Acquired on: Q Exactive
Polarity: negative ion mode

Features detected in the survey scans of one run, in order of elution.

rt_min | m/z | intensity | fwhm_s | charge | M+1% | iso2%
10.19 | 509.096 | 4.9e4 | 4 | - | - | -
10.19 | 523.076 | 4.6e4 | 40 | - | - | -
10.19 | 330.053 | 4.2e4 | 6 | - | - | -
10.21 | 127.999 | 4.3e5 | 44 | - | - | -
10.21 | 174.961 | 1.7e5 | 6 | - | - | -
10.21 | 191.089 | 1.4e5 | 7 | - | - | -
10.21 | 566.115 | 1.1e5 | 44 | - | - | -
10.21 | 147.077 | 1.0e5 | 12 | - | - | -
10.21 | 323.030 | 8.6e4 | 15 | - | - | -
10.21 | 101.061 | 6.5e4 | 6 | - | - | -
10.21 | 209.110 | 5.5e4 | 6 | - | - | -
10.21 | 383.064 | 4.6e4 | 15 | - | - | -
10.24 | 353.054 | 5.7e5 | 30 | - | - | -
10.24 | 339.058 | 5.4e5 | 15 | 1 | 12 | -
10.24 | 76.970 | 3.0e5 | 58 | - | - | -
10.24 | 331.049 | 1.3e5 | 12 | 1 | 7 | -
10.24 | 394.033 | 1.0e5 | 19 | - | - | -
10.24 | 288.976 | 8.2e4 | 4 | - | - | -
10.24 | 318.084 | 6.5e4 | 20 | - | - | -
10.24 | 333.028 | 6.0e4 | 13 | - | - | -
10.24 | 529.086 | 6.0e4 | 12 | - | - | -
10.24 | 101.036 | 5.8e4 | 22 | - | - | -
10.24 | 280.984 | 5.6e4 | 7 | - | - | -
10.24 | 383.067 | 5.0e4 | 10 | - | - | -
10.26 | 147.024 | 1.9e5 | 6 | - | - | -
10.26 | 175.089 | 1.7e5 | 7 | - | - | -
10.26 | 146.983 | 1.3e5 | 12 | - | - | -
10.26 | 137.025 | 9.1e4 | 18 | - | - | -
10.26 | 313.045 | 6.6e4 | 10 | - | - | -
10.26 | 789.146 | 5.4e4 | 7 | - | - | -
10.26 | 231.000 | 5.0e4 | 6 | - | - | -
10.26 | 139.004 | 4.9e4 | 13 | - | - | -
10.26 | 396.047 | 4.4e4 | 7 | - | - | -
10.26 | 394.083 | 4.3e4 | 6 | - | - | -
10.29 | 73.030 | 3.7e5 | 24 | - | - | -
10.29 | 217.016 | 2.4e5 | 24 | - | - | -
10.29 | 100.012 | 1.8e5 | 21 | - | - | -
10.29 | 364.058 | 1.5e5 | 9 | - | - | -
10.29 | 138.020 | 1.3e5 | 58 | - | - | -
10.29 | 442.074 | 1.2e5 | 46 | - | - | -
10.29 | 135.045 | 9.4e4 | 13 | - | - | -
10.29 | 185.082 | 7.8e4 | 6 | - | - | -
10.29 | 348.047 | 6.5e4 | 9 | - | - | -
10.29 | 208.952 | 6.5e4 | 27 | - | - | -
10.29 | 103.040 | 6.5e4 | 10 | - | - | -
10.29 | 601.072 | 5.3e4 | 12 | - | - | -
10.29 | 127.052 | 4.9e4 | 9 | - | - | -
10.29 | 406.994 | 4.3e4 | 9 | - | - | -
10.31 | 365.054 | 5.8e5 | 9 | 1 | 13 | -
10.31 | 443.015 | 4.8e5 | 16 | - | - | -
10.31 | 425.004 | 4.4e5 | 15 | 1 | 17 | -
10.31 | 345.024 | 1.5e5 | 9 | 1 | 22 | -
10.31 | 628.060 | 1.4e5 | 16 | 1 | 28 | -
10.31 | 397.044 | 6.6e4 | 29 | - | - | -
10.31 | 583.027 | 5.1e4 | 10 | - | - | -
10.31 | 379.030 | 3.9e5 | 9 | 1 | 13 | 11
10.31 | 130.999 | 3.1e5 | 19 | - | - | -
10.31 | 613.145 | 3.0e5 | 12 | 1 | 25 | 10
10.31 | 395.029 | 2.9e5 | 23 | - | - | -
10.31 | 168.991 | 2.7e5 | 12 | - | - | -
10.31 | 804.094 | 1.3e5 | 13 | - | - | -
10.31 | 820.090 | 1.3e5 | 15 | - | - | -
10.31 | 112.999 | 1.1e5 | 40 | - | - | -
10.31 | 294.994 | 1.0e5 | 30 | - | - | -
10.31 | 346.047 | 1.0e5 | 10 | - | - | -
10.31 | 227.202 | 1.0e5 | 3 | - | - | -
10.31 | 275.041 | 1.0e5 | 18 | - | - | -
10.31 | 184.048 | 8.1e4 | 12 | - | - | -
10.31 | 143.072 | 7.7e4 | 50 | - | - | -
10.31 | 152.036 | 6.5e4 | 58 | - | - | -
10.31 | 213.002 | 6.3e4 | 18 | - | - | -
10.31 | 250.987 | 6.0e4 | 4 | - | - | -
10.31 | 381.015 | 5.9e4 | 4 | - | - | -
10.31 | 230.987 | 5.7e4 | 26 | - | - | -
10.31 | 336.047 | 5.5e4 | 31 | - | - | -
10.31 | 382.052 | 5.0e4 | 16 | - | - | -
10.31 | 465.070 | 4.9e4 | 6 | - | - | -
10.31 | 369.033 | 4.9e4 | 15 | - | - | -
10.31 | 245.031 | 4.9e4 | 16 | - | - | -
10.31 | 303.537 | 4.6e4 | 10 | - | - | -
10.31 | 100.004 | 4.6e4 | 7 | - | - | -
10.31 | 235.027 | 4.6e4 | 16 | - | - | -
10.31 | 376.022 | 4.5e4 | 9 | - | - | -
10.31 | 344.980 | 4.3e4 | 24 | - | - | -
10.31 | 244.986 | 4.2e4 | 7 | - | - | -
10.33 | 258.039 | 1.1e5 | 12 | - | - | -
10.33 | 601.038 | 4.8e4 | 18 | - | - | -
10.34 | 152.981 | 2.0e5 | 33 | - | - | -
10.34 | 175.086 | 1.8e5 | 13 | - | - | -
10.34 | 208.047 | 1.1e5 | 19 | - | - | -
10.34 | 202.073 | 8.4e4 | 10 | - | - | -
10.34 | 246.063 | 7.8e4 | 14 | - | - | -
10.34 | 209.111 | 7.7e4 | 16 | - | - | -
10.34 | 154.015 | 7.7e4 | 30 | - | - | -
10.34 | 444.018 | 7.4e4 | 15 | - | - | -
10.34 | 617.034 | 6.8e4 | 10 | - | - | -
10.34 | 87.031 | 5.4e4 | 21 | - | - | -
10.34 | 291.084 | 4.5e4 | 13 | - | - | -
10.36 | 384.051 | 5.9e5 | 16 | - | - | -
10.36 | 149.034 | 3.1e5 | 25 | - | - | -
10.36 | 405.030 | 2.5e5 | 21 | - | - | -
10.36 | 112.012 | 2.2e5 | 36 | - | - | -
10.36 | 147.024 | 1.9e5 | 10 | - | - | -
10.36 | 755.082 | 1.6e5 | 12 | - | - | -
10.36 | 584.126 | 1.2e5 | 19 | - | - | -
10.36 | 283.265 | 1.1e5 | 94 | - | - | -
10.36 | 128.980 | 9.1e4 | 6 | - | - | -
10.36 | 90.028 | 7.6e4 | 7 | - | - | -
10.36 | 129.092 | 6.5e4 | 45 | - | - | -
10.36 | 233.155 | 6.2e4 | 17 | - | - | -
10.36 | 602.136 | 6.2e4 | 17 | - | - | -
10.36 | 101.061 | 6.2e4 | 22 | - | - | -
10.36 | 436.055 | 5.3e4 | 19 | - | - | -
10.36 | 385.089 | 5.3e4 | 9 | - | - | -
10.36 | 335.027 | 5.3e4 | 18 | - | - | -
10.36 | 297.048 | 5.2e4 | 6 | - | - | -
10.36 | 377.034 | 4.7e4 | 4 | - | - | -
10.38 | 461.025 | 1.2e5 | 16 | - | - | -
10.38 | 505.032 | 6.8e4 | 13 | - | - | -
10.38 | 409.073 | 4.3e4 | 18 | - | - | -
10.39 | 191.012 | 2.9e5 | 18 | - | - | -
10.39 | 175.017 | 2.4e5 | 6 | - | - | -
10.39 | 190.951 | 1.5e5 | 37 | - | - | -
10.39 | 146.984 | 1.2e5 | 18 | - | - | -
10.39 | 371.048 | 9.6e4 | 8 | - | - | -
10.39 | 191.093 | 9.5e4 | 4 | - | - | -
10.39 | 313.005 | 8.5e4 | 22 | - | - | -
10.39 | 539.002 | 8.0e4 | 11 | 1 | 20 | -
10.39 | 343.017 | 7.5e4 | 19 | - | - | -
10.39 | 239.017 | 5.6e4 | 9 | - | - | -
10.39 | 539.069 | 4.6e4 | 19 | - | - | -
10.39 | 176.025 | 4.3e4 | 7 | - | - | -
10.39 | 489.038 | 4.2e4 | 12 | - | - | -
10.41 | 341.074 | 3.4e5 | 29 | 1 | 20 | 2
10.41 | 520.992 | 1.3e5 | 15 | 1 | 21 | -
10.41 | 502.981 | 9.7e4 | 16 | - | - | -
10.41 | 487.022 | 6.4e4 | 16 | 1 | 14 | -
10.41 | 425.074 | 5.4e4 | 22 | - | - | -
10.41 | 247.031 | 5.6e5 | 13 | - | - | -
10.41 | 441.051 | 3.7e5 | 18 | 1 | 18 | -
10.41 | 191.013 | 2.6e5 | 9 | - | - | -
10.41 | 426.071 | 1.9e5 | 39 | - | - | -
10.41 | 205.000 | 1.5e5 | 67 | - | - | -
10.41 | 249.026 | 1.4e5 | 10 | - | - | -
10.41 | 129.059 | 1.1e5 | 21 | - | - | -
10.41 | 190.947 | 8.7e4 | 9 | - | - | -
10.41 | 174.961 | 8.0e4 | 7 | - | - | -
10.41 | 216.020 | 7.2e4 | 18 | - | - | -
10.41 | 144.031 | 7.1e4 | 6 | - | - | -
10.41 | 219.035 | 7.1e4 | 25 | - | - | -
10.41 | 354.058 | 6.8e4 | 23 | - | - | -
10.41 | 409.015 | 6.0e4 | 16 | - | - | -
10.41 | 412.052 | 6.0e4 | 13 | - | - | -
10.41 | 299.039 | 5.9e4 | 16 | - | - | -
10.41 | 139.027 | 5.8e4 | 7 | - | - | -
10.41 | 158.083 | 5.3e4 | 12 | - | - | -
10.41 | 293.998 | 4.9e4 | 4 | - | - | -
10.41 | 116.072 | 4.7e4 | 18 | - | - | -
10.41 | 504.035 | 4.4e4 | 4 | - | - | -
10.41 | 430.062 | 4.3e4 | 16 | - | - | -
10.43 | 398.059 | 1.3e5 | 42 | - | - | -
10.43 | 512.084 | 4.1e4 | 6 | 1 | 49 | -
10.44 | 191.090 | 1.9e5 | 19 | - | - | -
10.44 | 343.030 | 1.7e5 | 18 | - | - | -
10.44 | 231.052 | 1.7e5 | 10 | - | - | -
10.44 | 129.015 | 1.4e5 | 10 | - | - | -
10.44 | 422.076 | 1.1e5 | 14 | 1 | 39 | -
10.44 | 145.051 | 8.2e4 | 43 | - | - | -
10.44 | 637.052 | 6.3e4 | 15 | - | - | -
10.44 | 94.030 | 6.1e4 | 13 | - | - | -
10.44 | 87.045 | 5.6e4 | 25 | - | - | -
10.44 | 619.044 | 4.5e4 | 24 | - | - | -
10.44 | 439.014 | 4.3e4 | 20 | - | - | -
10.44 | 405.018 | 4.2e4 | 9 | - | - | -
10.46 | 423.041 | 4.6e5 | 20 | - | - | -
10.46 | 361.040 | 1.1e5 | 27 | - | - | -
10.46 | 251.018 | 6.6e4 | 15 | - | - | -
10.46 | 424.043 | 4.3e5 | 26 | - | - | -
10.46 | 440.074 | 1.7e5 | 33 | - | - | -
10.46 | 91.022 | 1.6e5 | 85 | - | - | -
10.46 | 281.029 | 1.2e5 | 18 | - | - | -
10.46 | 128.981 | 8.7e4 | 12 | - | - | -
10.46 | 171.103 | 8.2e4 | 64 | - | - | -
10.46 | 100.988 | 7.6e4 | 9 | - | - | -
10.46 | 112.041 | 7.1e4 | 40 | - | - | -
10.46 | 208.986 | 6.1e4 | 16 | - | - | -
10.46 | 439.102 | 5.9e4 | 16 | - | - | -
10.46 | 263.041 | 5.4e4 | 32 | - | - | -
10.46 | 201.041 | 5.0e4 | 6 | - | - | -
10.46 | 301.019 | 5.0e4 | 13 | - | - | -
10.46 | 121.041 | 4.7e4 | 13 | - | - | -
10.49 | 175.017 | 2.4e5 | 14 | - | - | -
10.49 | 209.023 | 9.1e4 | 6 | - | - | -
10.49 | 100.986 | 8.1e4 | 67 | - | - | -
10.49 | 157.015 | 7.2e4 | 16 | - | - | -
10.49 | 207.052 | 6.3e4 | 16 | - | - | -
10.49 | 231.028 | 5.5e4 | 9 | - | - | -
10.49 | 86.001 | 5.1e4 | 6 | - | - | -
10.49 | 249.062 | 4.1e4 | 3 | - | - | -
10.51 | 441.071 | 5.8e5 | 52 | - | - | -
